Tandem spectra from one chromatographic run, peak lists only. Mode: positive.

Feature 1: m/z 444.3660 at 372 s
133.0155;30.2, 259.0389;38.0, 265.2549;26.4, 288.1739;32.6, 320.7191;26.4, 329.2619;10.9, 357.1421;36.4, 365.2176;41.9, 371.8466;3.9, 387.1139;25.6, 400.1881;34.9, 401.1787;77.5, 422.3287;26.4, 427.2594;20.9, 438.1559;24.8, 444.3661;100.0

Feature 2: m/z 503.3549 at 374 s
227.2031;8.3, 232.1680;7.5, 241.1447;8.1, 268.9921;6.9, 283.0374;8.1, 339.2570;6.3, 344.9925;6.5, 368.2013;11.3, 399.1767;7.1, 411.2116;7.1, 439.1558;6.3, 442.1514;8.3, 442.2058;8.3, 461.1462;7.3, 468.2252;8.9, 485.3166;9.1, 501.2970;9.5, 503.3514;100.0

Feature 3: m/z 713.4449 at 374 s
141.0383;15.6, 199.0938;12.1, 257.1425;11.2, 297.2480;16.7, 317.2068;15.0, 360.2098;13.3, 375.2041;11.8, 399.1794;11.8, 455.2499;12.7, 598.4979;12.4, 671.4135;12.7, 681.3777;14.4, 709.3711;12.4, 709.8641;12.4, 709.9170;13.5, 710.0406;19.6, 711.4238;15.3, 713.4443;100.0

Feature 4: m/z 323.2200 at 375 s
97.0623;58.2, 103.9208;7.6, 105.0805;38.0, 135.1124;30.4, 158.0943;50.6, 259.1987;30.4, 260.1352;57.0, 276.0197;49.4, 283.2585;40.5, 293.1547;39.3, 294.0448;60.7, 321.2036;27.9, 321.2443;100.0

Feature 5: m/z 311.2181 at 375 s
135.1702;8.2, 139.1161;16.3, 153.1904;32.2, 195.2371;26.5, 197.0825;16.3, 203.1355;21.9, 221.1095;19.9, 241.8685;20.9, 243.1392;10.2, 277.2213;14.3, 291.2393;16.8, 293.2058;15.8, 293.2569;20.4, 293.2808;6.1, 295.2200;20.4, 309.1272;18.9, 309.2435;63.8, 311.2151;100.0

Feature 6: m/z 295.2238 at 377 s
113.0949;49.4, 114.0962;49.4, 161.1369;52.7, 163.1466;62.6, 190.1483;45.0, 203.1754;42.8, 226.9513;40.6, 241.1881;69.2, 241.9986;33.0, 242.0513;16.5, 248.1647;20.9, 257.2448;40.6, 259.2149;39.6, 273.2756;41.7, 277.2132;82.4, 279.2266;81.3, 293.2068;100.0, 295.2248;81.3

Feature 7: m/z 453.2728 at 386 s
113.0589;2.8, 151.8778;3.5, 166.1703;3.2, 227.1959;9.6, 243.1207;2.9, 259.1091;4.1, 287.0024;2.9, 301.1969;3.3, 315.2002;4.1, 333.1444;3.4, 339.1528;5.8, 340.1484;5.9, 351.1405;2.8, 426.4529;3.7, 451.2574;11.4, 451.3875;3.0, 451.7582;9.3, 453.2739;100.0

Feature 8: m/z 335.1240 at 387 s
131.9043;5.6, 173.8040;5.5, 196.2479;4.9, 213.1619;5.2, 225.0840;5.5, 226.2291;5.6, 228.7838;6.8, 246.1182;5.3, 267.1606;5.8, 269.2206;6.0, 275.7485;5.8, 280.0637;5.5, 295.1646;24.5, 296.1718;10.6, 314.1367;5.6, 333.1753;9.1, 333.2896;5.6, 335.1220;100.0

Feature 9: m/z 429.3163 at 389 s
180.0918;11.8, 201.1802;11.3, 203.1158;13.8, 210.1449;14.4, 226.9603;9.9, 227.2032;11.5, 263.1325;13.0, 279.2299;13.0, 302.1476;10.1, 315.1967;20.6, 316.1975;13.5, 333.1518;13.0, 372.2301;10.7, 413.2484;15.2, 426.1818;10.7, 426.3513;26.2, 427.2466;10.7, 429.3188;100.0

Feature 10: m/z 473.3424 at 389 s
145.0996;12.8, 197.1077;12.8, 248.1333;13.8, 305.1162;14.1, 328.1827;15.1, 362.0974;15.4, 407.1288;12.8, 409.7520;19.3, 431.1555;12.8, 435.3064;13.8, 456.3336;14.1, 458.3000;14.8, 466.0960;13.1, 470.2733;13.1, 470.3251;18.0, 470.9414;27.5, 471.3195;13.1, 473.3423;100.0

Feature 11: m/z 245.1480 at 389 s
103.0684;14.2, 109.0135;11.4, 119.0882;16.3, 183.1711;23.2, 184.1762;21.1, 187.1168;17.1, 201.1927;21.1, 202.1900;36.2, 203.1854;21.1, 220.2020;15.4, 245.1478;100.0

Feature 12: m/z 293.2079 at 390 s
97.0683;7.1, 111.0827;8.1, 125.0582;6.6, 151.0036;4.3, 157.8293;4.0, 163.1518;6.0, 167.1572;4.3, 175.9441;2.3, 219.2080;5.6, 238.8726;9.8, 242.8573;5.6, 245.1610;6.3, 261.1092;4.8, 275.2502;4.3, 290.9273;7.4, 291.1994;6.9, 291.2363;5.0, 293.2101;100.0

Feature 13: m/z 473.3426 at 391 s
136.9208;13.4, 200.9631;15.1, 226.9485;12.4, 272.0040;13.7, 277.2118;13.4, 371.2481;15.1, 391.1815;13.1, 398.2912;14.1, 403.1719;14.4, 413.2731;13.4, 415.2743;13.7, 438.4018;15.8, 454.7708;13.1, 470.1918;16.5, 470.9258;16.5, 471.2714;32.3, 471.3295;16.5, 473.3427;100.0

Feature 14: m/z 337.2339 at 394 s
93.1168;14.4, 137.1069;2.5, 206.1964;22.8, 225.9149;17.3, 269.1487;22.3, 270.9673;10.9, 271.1638;17.3, 273.1799;21.3, 273.2885;5.4, 277.1483;13.9, 291.1885;20.3, 319.2233;8.9, 327.1736;21.8, 335.1817;22.8, 335.2108;15.3, 337.2369;100.0

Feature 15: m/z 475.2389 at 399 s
175.9545;3.7, 210.1161;4.2, 249.1859;7.3, 253.2193;3.8, 257.0117;4.4, 287.1441;4.5, 315.1841;4.0, 351.1863;4.3, 409.1988;8.3, 419.2173;5.0, 424.2654;5.3, 424.7730;10.0, 435.8007;4.6, 459.2250;4.7, 472.2369;5.1, 473.3068;5.6, 473.3432;6.6, 475.2413;100.0

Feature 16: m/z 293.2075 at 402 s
86.9890;5.2, 99.0452;8.6, 133.8340;5.9, 158.9667;6.5, 181.1165;5.3, 193.0246;5.0, 217.1958;5.0, 222.1203;6.5, 226.9517;5.5, 235.1379;5.3, 236.2897;7.0, 245.0552;7.5, 252.1661;5.3, 273.2149;5.2, 286.7703;8.1, 291.1888;9.9, 291.2193;5.6, 293.2114;100.0

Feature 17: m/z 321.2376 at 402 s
91.0600;11.4, 137.0583;14.3, 165.1076;10.6, 190.9288;13.8, 223.1181;13.5, 226.9517;10.8, 227.0536;8.7, 256.2215;11.1, 257.0664;9.0, 259.2089;16.9, 259.9240;11.6, 280.2457;8.7, 285.1985;10.1, 299.1458;11.6, 311.2065;5.0, 313.0807;7.4, 319.2227;76.2, 321.2400;100.0

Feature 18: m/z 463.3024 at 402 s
91.0505;11.5, 127.0358;8.8, 130.0914;11.5, 209.0791;9.8, 259.1672;10.5, 267.2361;9.1, 272.2143;15.2, 288.1437;11.8, 291.3181;9.6, 329.7752;8.1, 330.2018;11.3, 350.1918;10.8, 372.0426;11.0, 403.2440;10.8, 460.7754;9.6, 460.9335;11.8, 461.2802;14.7, 463.3046;100.0

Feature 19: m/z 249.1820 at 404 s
109.1030;63.0, 135.1218;87.0, 151.1822;100.0, 181.0762;89.1, 205.0693;54.3, 209.0789;65.2, 210.8497;50.0, 211.2227;37.0, 227.0894;89.1, 247.2080;95.6

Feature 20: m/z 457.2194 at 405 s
183.1683;5.1, 201.2564;4.2, 207.1349;6.0, 232.9693;4.1, 289.2049;5.9, 303.1758;6.8, 342.2071;6.3, 346.0320;4.5, 353.2743;5.6, 377.2695;6.5, 387.1996;5.5, 413.1876;5.2, 442.3146;4.2, 445.9722;4.1, 454.2844;5.6, 455.2664;13.1, 455.3180;12.1, 457.2186;100.0

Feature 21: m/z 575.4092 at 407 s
143.0998;20.0, 173.1330;17.8, 259.1058;18.3, 271.1574;20.4, 279.1234;23.0, 489.9577;20.9, 492.0392;18.3, 502.8793;17.8, 505.2700;23.5, 511.9534;23.5, 514.7764;18.7, 541.3792;19.6, 551.9752;20.0, 553.6551;42.6, 573.3329;52.2, 573.8182;19.1, 573.8945;24.8, 575.4094;100.0

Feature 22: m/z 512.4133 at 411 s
133.0843;29.9, 177.1207;14.8, 258.2513;20.4, 327.1926;26.0, 367.1711;16.2, 451.3543;15.8, 455.3121;19.4, 470.1784;14.8, 485.5361;18.3, 490.5926;16.9, 495.3885;100.0, 496.3951;51.4, 509.2949;30.3, 509.7968;35.6, 509.9652;16.9, 510.2922;23.6, 510.3216;15.5, 512.4156;41.9

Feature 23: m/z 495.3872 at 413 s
166.0472;31.4, 255.2375;32.2, 290.1874;25.0, 291.2122;32.2, 301.2625;32.2, 317.1820;30.7, 327.2206;31.4, 328.1934;24.3, 349.1788;25.7, 354.4130;25.0, 383.1741;37.1, 429.3183;27.1, 430.3210;32.9, 460.7318;40.0, 493.2906;27.9, 493.4973;25.0, 493.7849;100.0, 493.8777;30.7

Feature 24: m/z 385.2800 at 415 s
90.0448;34.6, 170.0360;41.0, 189.9480;18.0, 191.1101;67.9, 233.0758;21.8, 258.9362;43.6, 275.2005;44.9, 319.2343;39.7, 351.2872;47.4, 366.3682;57.7, 369.3520;59.0, 378.7402;50.0, 383.1843;100.0, 383.2271;75.7

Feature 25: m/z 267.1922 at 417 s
115.0742;36.1, 132.9857;49.1, 175.1530;49.1, 191.1845;37.0, 205.1948;34.3, 229.2096;18.5, 251.1935;13.9, 252.8684;32.4, 267.1927;100.0

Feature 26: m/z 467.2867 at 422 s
135.1172;9.0, 142.9429;12.8, 199.1249;11.6, 233.1367;8.3, 255.2320;11.6, 286.1835;9.5, 325.2654;8.5, 357.2022;10.3, 362.3022;12.8, 419.1240;9.5, 427.2093;37.2, 430.3049;8.8, 431.2922;9.8, 447.1840;10.6, 464.7782;12.6, 465.2779;41.7, 465.7771;37.9, 467.2903;100.0

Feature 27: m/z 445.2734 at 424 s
111.0091;21.8, 163.0194;17.3, 255.2343;25.9, 272.8216;17.3, 305.1579;16.2, 307.2161;14.2, 338.2643;19.3, 346.1654;25.9, 369.2906;15.2, 385.1736;22.8, 409.2766;24.9, 409.7881;19.8, 442.3752;42.7, 443.1754;20.3, 443.3348;79.2, 443.3918;39.1, 443.7560;19.3, 445.2744;100.0

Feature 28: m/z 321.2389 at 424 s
100.9896;5.6, 109.1008;8.8, 127.0692;7.6, 170.1059;4.4, 210.0814;7.4, 228.1912;9.9, 241.1077;7.7, 244.9769;8.5, 264.1407;7.2, 272.8874;8.3, 281.2088;6.3, 289.3302;3.7, 297.1828;6.2, 301.1727;4.6, 303.2313;4.9, 315.8011;3.5, 319.2272;62.2, 321.2388;100.0

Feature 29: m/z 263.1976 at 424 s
190.9807;9.7, 200.1342;13.8, 219.8520;19.0, 242.2556;5.7, 246.2276;15.0, 261.0316;11.7, 261.1281;32.8, 263.1999;100.0

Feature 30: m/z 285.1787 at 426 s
86.0817;12.9, 113.0908;19.6, 141.1236;12.3, 148.9222;11.0, 205.9910;9.5, 222.9099;4.7, 223.9899;7.6, 235.9623;13.6, 243.2358;9.8, 248.2433;11.0, 265.1285;16.4, 267.1871;11.4, 285.1795;100.0

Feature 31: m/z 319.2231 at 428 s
104.8665;7.5, 150.8911;7.3, 161.1294;6.5, 163.9638;6.7, 193.9048;4.2, 220.9116;7.2, 227.8549;6.2, 231.0808;7.0, 248.9180;4.8, 276.1887;7.2, 279.1104;5.5, 285.2588;7.7, 300.2308;4.7, 301.1972;8.2, 313.7852;5.0, 314.0673;5.0, 317.2069;55.4, 319.2222;100.0

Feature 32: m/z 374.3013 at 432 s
166.0807;7.1, 170.8754;8.5, 210.1508;8.2, 218.1866;6.8, 274.1846;4.6, 292.8518;8.2, 296.1341;5.9, 307.2130;5.7, 307.2374;5.3, 309.2046;7.1, 315.1616;7.6, 320.6692;9.8, 326.3107;8.9, 333.2719;6.9, 335.1494;4.6, 337.2843;5.7, 371.3707;5.7, 374.3014;100.0

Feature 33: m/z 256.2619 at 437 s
117.0941;9.3, 180.9905;5.3, 191.1404;7.5, 195.2373;1.1, 208.1992;7.1, 209.1911;8.4, 220.7607;6.2, 256.2617;100.0

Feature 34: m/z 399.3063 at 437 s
137.8305;4.5, 181.1163;12.2, 204.1355;14.9, 222.0459;19.9, 288.1975;17.7, 293.2777;12.2, 311.3080;11.3, 316.1623;13.1, 329.2510;19.5, 335.1931;22.2, 341.2692;16.7, 345.1925;19.9, 372.3532;9.5, 379.1820;14.9, 381.3244;11.8, 397.1964;100.0, 397.2694;41.6, 397.7590;6.3

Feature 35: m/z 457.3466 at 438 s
102.9876;20.4, 194.9982;3.9, 202.1045;12.9, 273.1573;19.2, 347.2626;10.6, 347.7487;6.3, 382.2499;12.9, 397.1915;11.4, 397.3304;17.3, 401.1999;17.3, 409.3132;22.0, 423.7859;14.1, 437.3646;11.8, 441.3570;3.9, 454.3590;18.0, 455.3013;11.8, 455.3353;9.8, 457.3442;100.0

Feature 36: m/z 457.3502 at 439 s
121.0992;57.5, 130.0775;65.8, 201.1210;57.5, 231.8498;32.9, 257.1873;42.5, 273.2624;30.1, 294.7040;63.0, 323.2009;69.8, 323.2617;71.2, 341.1661;41.1, 350.1503;52.1, 355.1324;39.7, 355.3087;46.6, 397.3263;43.8, 454.3037;32.9, 455.2587;24.6, 455.3266;63.0, 457.3477;100.0

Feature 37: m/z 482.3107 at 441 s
231.2321;52.7, 243.9191;65.0, 251.0861;65.0, 299.1970;61.4, 308.1380;80.7, 365.3315;100.0, 367.1865;57.9, 367.2132;63.2, 374.2259;70.2, 376.3117;54.4, 399.2727;86.0, 441.3319;80.7, 464.2976;54.4, 479.3243;61.4, 479.7820;66.7, 480.2704;63.2, 480.3445;77.2, 480.3967;52.7

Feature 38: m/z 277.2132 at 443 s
76.9407;13.0, 149.0241;8.5, 155.1849;6.6, 167.0362;9.1, 176.2292;10.0, 194.1098;11.8, 201.1407;12.4, 217.1617;11.8, 219.0252;10.0, 227.8307;9.4, 261.2151;14.5, 273.3184;8.2, 275.2202;7.6, 277.2128;100.0

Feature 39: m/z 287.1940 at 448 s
147.0868;17.7, 147.8360;10.0, 226.2265;17.7, 243.2327;17.0, 244.2316;29.5, 245.2327;14.0, 260.9484;14.8, 267.2554;12.5, 285.0874;16.6, 285.1916;5.9, 287.1963;100.0

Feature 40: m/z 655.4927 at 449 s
133.0844;24.4, 137.0862;25.0, 157.1175;26.2, 159.1397;32.3, 177.1129;27.4, 299.1926;52.4, 320.2310;25.6, 346.2575;29.9, 389.2157;29.3, 460.2881;25.6, 473.2999;25.6, 589.4353;48.8, 611.3630;31.7, 621.9098;39.6, 634.3801;30.5, 645.7194;34.2, 653.1041;38.4, 655.4979;100.0

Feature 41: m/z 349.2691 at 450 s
149.0267;1.3, 203.1472;3.6, 250.7395;7.6, 258.8692;6.6, 287.2051;4.3, 288.2044;6.7, 307.2235;5.8, 321.2969;6.6, 332.2736;7.1, 343.8996;6.9, 344.9893;3.8, 345.1446;4.9, 345.9734;4.6, 347.1071;6.7, 347.1812;6.1, 347.2492;7.6, 349.2723;100.0

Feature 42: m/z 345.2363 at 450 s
125.0627;69.4, 125.8742;42.9, 154.0664;69.4, 170.8416;55.1, 211.2141;89.8, 214.8919;95.9, 246.0812;85.7, 250.0466;46.9, 251.2347;83.7, 269.2342;65.3, 277.0892;75.5, 298.2993;81.6, 299.1938;77.6, 302.2344;79.6, 310.9711;59.2, 329.2259;100.0, 340.3655;61.2, 343.2172;63.3

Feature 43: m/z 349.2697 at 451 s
96.0026;9.7, 125.0181;14.0, 190.7939;12.3, 232.1865;8.5, 239.1618;8.5, 261.8268;6.4, 279.1204;7.6, 287.1915;7.8, 304.2654;7.6, 331.2802;8.5, 342.2443;10.2, 342.6863;5.2, 346.1547;7.6, 346.2361;7.1, 347.1367;8.5, 347.1868;10.7, 347.2513;32.2, 349.2700;100.0

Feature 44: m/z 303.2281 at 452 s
135.0801;14.8, 177.1579;11.4, 209.1594;8.6, 216.8744;10.9, 233.1062;12.3, 237.1008;10.3, 237.2050;8.4, 237.2296;10.6, 251.7835;11.4, 265.1381;12.0, 273.3151;11.7, 283.2620;9.2, 300.1893;11.1, 301.1406;22.3, 301.2060;15.3, 303.2284;100.0

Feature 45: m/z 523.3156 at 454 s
125.0959;19.5, 148.9148;24.6, 243.2387;22.3, 254.9642;20.9, 263.2327;20.0, 312.1935;23.3, 316.9129;20.9, 321.2395;18.1, 373.2523;14.9, 406.1864;15.8, 432.1770;16.3, 461.2918;21.4, 499.3111;25.6, 509.3857;16.3, 514.3442;25.6, 520.3035;16.7, 521.2408;19.1, 523.3146;100.0

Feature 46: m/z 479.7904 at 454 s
133.0912;15.5, 216.9271;18.7, 242.9284;15.9, 283.1765;14.0, 283.2665;19.4, 311.0586;17.1, 327.8007;9.8, 392.3433;13.3, 413.3254;18.7, 433.1913;7.3, 443.7979;14.3, 457.2313;13.3, 465.3660;11.1, 466.2723;7.3, 476.3006;12.7, 477.2741;14.9, 477.3045;7.9, 479.7922;100.0

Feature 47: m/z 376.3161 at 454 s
188.2156;51.8, 191.0051;35.3, 338.1620;27.1, 338.2096;64.7, 340.2808;38.8, 352.7622;21.2, 359.2890;37.6, 374.3163;75.3, 374.7380;20.0, 376.3154;100.0

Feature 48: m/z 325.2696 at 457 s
89.0767;6.1, 121.0993;6.7, 127.1187;6.9, 153.1290;6.2, 155.1379;6.7, 175.1451;6.2, 197.1554;7.4, 206.9175;5.6, 233.1488;6.7, 264.9924;8.4, 279.2341;6.4, 280.9622;5.5, 287.1882;6.9, 306.3589;6.5, 309.2781;5.4, 310.3045;5.9, 323.1978;7.4, 325.2728;100.0

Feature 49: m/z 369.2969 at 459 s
107.0896;10.3, 181.0870;8.7, 221.1987;7.9, 224.1091;7.5, 258.8981;10.6, 259.2505;10.6, 261.1093;7.5, 264.1573;12.7, 300.2793;10.3, 301.2158;11.8, 302.2172;14.4, 322.1502;10.6, 333.1922;8.4, 335.0768;7.5, 367.1487;9.9, 367.2238;7.7, 367.2787;13.5, 369.2965;100.0

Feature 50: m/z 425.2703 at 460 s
188.9264;39.2, 202.9289;30.1, 232.2745;28.0, 244.1462;32.9, 244.9991;37.0, 277.9281;37.8, 280.0723;28.0, 283.1551;40.5, 292.6954;27.3, 313.2124;100.0, 317.7854;30.1, 324.3222;28.7, 351.0973;28.7, 382.1801;27.3, 383.1691;26.6, 388.1799;36.3, 409.3337;28.7, 423.2462;29.4

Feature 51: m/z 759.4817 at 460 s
273.2562;14.7, 382.3124;17.2, 400.4073;14.4, 404.3157;16.5, 453.3036;14.0, 462.1861;14.7, 499.1470;14.4, 659.4062;17.9, 660.4084;16.5, 665.3841;14.0, 722.9380;15.4, 723.9391;13.3, 735.1475;18.6, 755.4301;18.2, 756.4683;18.6, 757.4117;18.2, 757.5486;13.3, 759.4849;100.0

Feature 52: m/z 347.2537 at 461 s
79.0394;2.3, 85.0948;3.1, 108.0577;2.1, 160.9854;2.8, 165.8936;1.9, 173.0469;2.7, 251.2281;3.5, 254.0119;1.8, 263.2458;1.9, 290.2284;2.6, 293.0324;2.9, 298.1446;2.5, 313.8592;2.7, 334.9054;2.9, 344.8746;2.7, 345.1408;2.0, 345.2417;9.2, 347.2563;100.0

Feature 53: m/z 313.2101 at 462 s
111.1183;5.3, 151.8902;7.2, 158.9740;6.3, 161.1319;6.8, 182.9558;4.8, 207.2125;3.7, 234.2167;6.0, 242.8045;6.9, 251.2439;6.8, 252.2544;5.6, 268.2292;5.6, 270.2506;4.5, 272.2338;6.0, 292.1064;4.5, 297.2998;5.7, 311.1956;3.6, 311.2589;11.7, 313.2101;100.0

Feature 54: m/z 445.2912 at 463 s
129.0536;30.3, 175.0318;28.6, 187.1741;19.6, 235.9439;12.5, 307.2060;17.9, 313.2037;33.9, 325.2007;37.5, 331.9072;36.6, 334.9308;28.6, 377.2854;29.5, 381.2078;32.2, 437.8143;12.5, 440.2999;18.8, 443.3287;20.5, 445.2945;100.0

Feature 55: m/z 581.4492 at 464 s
131.0032;29.3, 152.0965;20.9, 157.0028;20.4, 225.2099;16.4, 256.1672;14.2, 299.1973;14.2, 301.1939;16.9, 313.2123;100.0, 314.2195;23.1, 317.0550;13.8, 325.2045;32.9, 326.2174;19.1, 437.2318;18.7, 449.1787;23.6, 485.3218;27.1, 511.3331;14.2, 514.3936;18.7, 579.2385;19.1

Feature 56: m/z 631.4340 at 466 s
86.0024;15.3, 148.0952;16.3, 158.9616;13.9, 303.1868;12.8, 329.2477;12.8, 348.2614;13.5, 362.9224;16.0, 373.2297;14.2, 430.9155;70.1, 609.4014;16.0, 621.3692;17.7, 627.4167;17.0, 628.4149;14.6, 628.7734;16.7, 628.8551;16.3, 628.9189;13.5, 629.3925;13.9, 631.4374;100.0

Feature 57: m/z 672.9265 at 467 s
277.0793;21.3, 312.3028;20.8, 327.2356;19.0, 347.2543;38.4, 349.2668;33.8, 419.2242;19.0, 603.4024;16.7, 604.5421;16.7, 630.0217;16.2, 631.4313;19.9, 637.3969;17.1, 643.4156;18.1, 645.7147;19.9, 649.7620;20.8, 668.8961;18.1, 669.9593;19.4, 670.4348;19.0, 672.9304;100.0

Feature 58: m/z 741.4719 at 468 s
107.0894;15.9, 227.0322;16.3, 250.1596;15.4, 275.2102;18.9, 345.2255;18.1, 381.3202;19.8, 402.2647;16.3, 411.2238;15.4, 443.2193;19.8, 586.3583;15.4, 633.2220;17.2, 670.4084;17.2, 672.3577;22.0, 676.4099;15.4, 708.1313;15.4, 738.4634;21.1, 739.3832;18.1, 741.4806;100.0

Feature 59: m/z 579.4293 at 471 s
266.1211;10.6, 293.1551;9.9, 301.2097;23.2, 302.2200;11.3, 327.2822;12.0, 342.1965;9.6, 352.2878;9.6, 409.1483;9.6, 461.2707;13.9, 497.8671;9.9, 506.2823;9.2, 513.3557;10.3, 549.2625;9.6, 573.8668;14.1, 574.3770;8.7, 577.3143;12.2, 577.8882;9.6, 579.4304;100.0

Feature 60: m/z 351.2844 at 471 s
154.9669;12.9, 168.2010;12.1, 175.1451;14.2, 244.1586;12.1, 245.8720;10.5, 284.1439;7.9, 295.2820;11.5, 304.2689;8.7, 313.2883;30.7, 331.3000;12.3, 332.3026;13.4, 336.1668;12.3, 348.2575;10.8, 349.1819;8.9, 349.2201;9.7, 349.2724;19.9, 349.3652;11.3, 351.2867;100.0

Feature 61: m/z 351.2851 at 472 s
85.0360;14.0, 86.0872;15.7, 123.0387;19.2, 180.8887;13.6, 216.9242;10.5, 257.2256;12.2, 316.3073;8.4, 331.2906;10.8, 331.3113;28.0, 347.7931;8.4, 349.2661;26.2, 351.2860;100.0

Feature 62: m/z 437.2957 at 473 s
107.0833;4.0, 181.0654;5.6, 299.1935;2.8, 301.2316;5.1, 302.2134;3.5, 323.2474;3.1, 367.2780;3.6, 369.2169;4.5, 397.1795;2.3, 398.4141;3.0, 400.2755;3.6, 418.3133;5.1, 434.1985;2.5, 435.1986;2.2, 435.2692;3.0, 435.3009;3.5, 435.3979;2.9, 437.2956;100.0

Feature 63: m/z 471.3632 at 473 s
239.2385;2.8, 354.9710;2.7, 380.3103;2.8, 386.9803;3.0, 388.8070;2.7, 401.2793;2.7, 407.3222;2.5, 424.2733;2.7, 436.3285;2.7, 437.2899;3.0, 437.7806;3.3, 437.8098;4.0, 438.2982;6.2, 439.9362;2.7, 442.0720;2.5, 442.3147;2.5, 469.3759;2.8, 471.3634;100.0

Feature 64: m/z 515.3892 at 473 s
108.9553;3.6, 146.1227;3.4, 226.9543;3.6, 235.1281;3.0, 311.0058;3.5, 313.1999;3.2, 347.2179;3.2, 363.0144;4.0, 377.2425;3.9, 402.3485;3.1, 455.3127;4.1, 456.3122;3.2, 467.3041;4.6, 467.9497;3.3, 512.3198;6.1, 513.3554;10.8, 513.4814;3.5, 515.3889;100.0

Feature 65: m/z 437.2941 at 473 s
135.0523;4.7, 167.0130;4.0, 181.8428;4.0, 225.1797;5.2, 299.1830;2.7, 301.2142;3.1, 303.9006;4.2, 327.2206;3.5, 349.1788;4.5, 363.2647;5.4, 367.2930;3.9, 368.2892;4.1, 369.2142;6.4, 385.2439;3.6, 395.3133;6.1, 418.0933;2.6, 435.2638;4.7, 437.2952;100.0

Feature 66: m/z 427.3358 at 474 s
117.0919;8.6, 163.0754;10.0, 166.0831;10.7, 173.1540;12.4, 177.0015;7.2, 226.9504;11.4, 296.1510;8.9, 311.2972;8.2, 328.3485;4.9, 331.1169;9.6, 371.2400;7.5, 372.7832;7.0, 384.3538;8.2, 385.2322;4.4, 404.1151;9.1, 425.2849;7.7, 427.3364;100.0

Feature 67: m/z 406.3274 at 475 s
162.0678;9.2, 195.1230;7.1, 230.9534;6.7, 250.1909;7.1, 260.3278;7.5, 270.1750;7.5, 289.1710;8.2, 335.2181;9.9, 340.2327;6.6, 351.2308;6.6, 357.2242;6.6, 360.3215;13.7, 361.3282;15.5, 362.3206;6.6, 364.2362;6.6, 404.3069;6.6, 404.7112;6.9, 406.3289;100.0

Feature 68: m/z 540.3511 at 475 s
213.1328;26.6, 248.0892;15.5, 249.1594;14.0, 283.2617;15.9, 327.2149;21.3, 342.3653;14.0, 439.9568;15.9, 474.9155;15.9, 490.2791;23.7, 507.2850;16.9, 516.2267;14.0, 522.5225;27.1, 529.3591;17.9, 537.9853;19.3, 538.2623;15.0, 538.3177;15.9, 538.3538;37.2, 540.3530;100.0

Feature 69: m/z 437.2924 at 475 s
158.9637;15.9, 201.2422;24.7, 206.2421;25.9, 283.8180;3.5, 327.2272;24.7, 328.2365;22.9, 371.2014;17.7, 419.3393;19.4, 421.3469;20.0, 434.7622;28.8, 435.2687;7.6, 435.3102;25.9, 437.2935;100.0

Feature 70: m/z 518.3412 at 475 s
241.2095;8.6, 287.1944;8.8, 305.1508;7.6, 328.2437;7.4, 342.8700;7.3, 372.2413;4.4, 382.1560;3.8, 395.2260;8.0, 407.2978;5.7, 425.2411;6.7, 451.3005;6.7, 482.9472;7.8, 485.3032;6.9, 515.3539;8.2, 515.3878;16.0, 516.3530;7.6, 516.3906;13.9, 518.3414;100.0

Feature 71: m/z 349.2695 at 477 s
123.0762;9.9, 170.8155;3.9, 216.0794;1.0, 223.8617;7.6, 234.8568;2.7, 235.2504;4.3, 240.7897;10.3, 251.0073;5.6, 268.1216;11.1, 305.0469;11.5, 347.2577;20.6, 349.2700;100.0

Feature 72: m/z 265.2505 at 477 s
97.0997;19.5, 109.1009;19.2, 121.0992;10.7, 135.1264;19.5, 178.1660;14.9, 197.1749;15.3, 205.2033;17.2, 222.1824;13.4, 242.8820;16.5, 247.2395;41.4, 252.8585;12.3, 254.8754;5.7, 263.0842;12.6, 263.1225;36.8, 265.2527;100.0

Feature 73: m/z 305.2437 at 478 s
133.0430;10.5, 169.0849;9.8, 208.9322;14.5, 214.1193;11.2, 244.1243;10.1, 277.1421;14.9, 288.1705;13.4, 295.6856;6.9, 303.1415;15.2, 305.2434;100.0

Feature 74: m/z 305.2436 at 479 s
96.9565;12.5, 160.0927;12.8, 243.8911;5.3, 259.2278;15.5, 263.0874;11.5, 278.9674;10.2, 303.1900;13.2, 305.2443;100.0

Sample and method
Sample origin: Homo sapiens
Instrument: maXis
Preparation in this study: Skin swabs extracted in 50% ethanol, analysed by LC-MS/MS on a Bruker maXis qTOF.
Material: facial skin swab
Time: day 10
Project: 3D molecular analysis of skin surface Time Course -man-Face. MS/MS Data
